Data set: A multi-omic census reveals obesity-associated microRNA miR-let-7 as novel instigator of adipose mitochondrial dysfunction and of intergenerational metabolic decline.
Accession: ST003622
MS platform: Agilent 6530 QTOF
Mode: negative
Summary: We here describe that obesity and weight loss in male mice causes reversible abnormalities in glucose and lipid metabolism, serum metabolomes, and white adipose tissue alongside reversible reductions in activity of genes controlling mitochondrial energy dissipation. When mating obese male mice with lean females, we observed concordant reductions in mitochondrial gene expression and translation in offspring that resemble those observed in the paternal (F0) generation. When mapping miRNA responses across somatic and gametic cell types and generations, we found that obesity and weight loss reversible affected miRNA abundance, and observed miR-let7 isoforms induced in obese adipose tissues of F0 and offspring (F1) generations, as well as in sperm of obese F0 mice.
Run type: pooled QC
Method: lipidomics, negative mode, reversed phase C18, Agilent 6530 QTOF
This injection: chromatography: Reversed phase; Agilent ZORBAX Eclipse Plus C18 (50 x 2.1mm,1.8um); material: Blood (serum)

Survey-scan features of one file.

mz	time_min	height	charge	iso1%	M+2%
734.591	7.87	1.4e4	1	47	-
666.603	7.87	7.7e3	1	48	-
711.628	7.88	4.0e3	-	-	-
706.634	7.94	1.4e5	1	49	14
682.598	7.94	4.1e4	1	63	49
646.613	7.94	1.8e4	1	49	16
736.643	7.94	6.1e3	1	53	-
709.615	7.95	1.8e4	1	63	-
760.606	7.95	1.4e4	1	56	14
527.446	8.04	3.9e4	1	41	-
658.588	8.07	3.5e3	1	54	51
682.627	8.08	1.4e4	1	50	-
666.638	8.14	1.2e4	1	51	-
780.633	8.14	8.6e3	1	46	-
702.615	8.14	7.3e3	1	51	45
726.661	8.15	1.9e4	1	51	19
729.638	8.15	4.8e3	1	53	19
709.648	8.17	4.5e3	-	-	-
752.676	8.17	4.1e3	1	52	24
634.613	8.19	5.3e3	1	52	-
1012.773	8.19	3.4e3	1	72	-
694.634	8.20	4.2e4	1	45	16
670.589	8.20	1.2e4	1	49	44
697.618	8.20	6.7e3	1	45	14
748.606	8.20	5.9e3	1	52	-
988.773	8.22	3.5e3	1	68	-
736.680	8.36	3.5e3	1	52	-
711.659	8.41	4.3e3	-	-	-
711.632	8.50	1.3e4	1	47	12
708.650	8.50	8.8e4	1	49	15
684.605	8.51	2.6e4	1	46	43
762.622	8.51	1.3e4	1	46	17
648.629	8.51	1.1e4	1	55	13
738.662	8.51	4.8e3	1	52	-
218.007	8.51	4.8e3	-	-	-
724.679	8.69	4.1e3	1	53	-
711.664	8.71	4.0e3	-	-	-
738.696	8.97	5.9e3	1	48	20
456.996	9.42	3.6e3	-	-	-
248.961	9.71	3.9e3	-	-	-
539.000	10.29	3.6e3	-	-	-
621.002	10.34	3.8e3	-	-	-
300.011	10.60	3.4e3	-	-	-
775.612	10.68	3.6e3	-	-	-
253.218	11.16	4.0e3	1	19	-
283.035	11.16	3.5e3	-	-	-
265.149	11.18	4.8e3	1	19	-
291.200	11.21	4.2e3	-	-	-
305.216	11.23	5.6e3	-	-	-
283.033	12.08	3.6e3	-	-	-
288.016	12.51	3.7e3	-	-	-
288.013	12.81	4.1e3	-	-	-
288.014	13.24	4.8e3	-	-	-
288.014	13.67	5.7e3	-	-	-
288.017	14.07	5.8e3	-	-	-
